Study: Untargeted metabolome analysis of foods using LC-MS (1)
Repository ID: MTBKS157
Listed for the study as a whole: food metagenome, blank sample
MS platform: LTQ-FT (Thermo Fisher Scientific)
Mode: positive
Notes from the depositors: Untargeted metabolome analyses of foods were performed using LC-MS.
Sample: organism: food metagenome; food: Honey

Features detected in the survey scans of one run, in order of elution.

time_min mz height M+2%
36.38 222.170 4.3e4 -
36.38 768.688 1.8e4 -
36.38 922.423 1.5e4 -
36.38 922.021 1.4e4 -
36.41 187.132 5.9e4 -
36.41 462.191 1.6e4 -
36.41 922.825 1.4e4 -
36.44 433.237 2.2e4 -
36.44 552.430 1.8e4 -
36.44 394.596 1.4e4 -
36.47 222.169 3.0e4 -
36.47 922.222 2.0e4 -
36.49 613.811 2.6e4 -
36.49 789.174 1.9e4 -
36.52 261.087 3.2e4 -
36.52 465.223 1.5e4 -
36.52 814.547 1.5e4 -
36.57 373.183 4.6e4 -
36.60 351.201 4.0e4 -
36.60 690.545 2.4e4 -
36.60 368.228 2.2e4 -
36.60 389.157 1.6e4 -
36.60 303.191 1.4e4 -
36.63 319.138 1.8e4 -
36.66 613.831 2.0e4 -
36.69 611.281 4.0e4 -
36.69 349.139 1.4e4 -
36.69 552.447 1.3e4 -
36.75 319.139 2.4e4 -
36.78 597.228 3.2e4 -
36.78 690.560 2.1e4 -
36.78 789.211 1.4e4 -
36.80 641.255 2.1e4 -
36.83 613.823 1.8e4 -
36.86 291.113 3.5e4 -
36.86 690.549 2.2e4 -
36.86 373.183 1.3e4 -
36.89 363.165 1.4e4 -
36.91 355.102 3.0e4 -
36.91 407.238 1.4e4 -
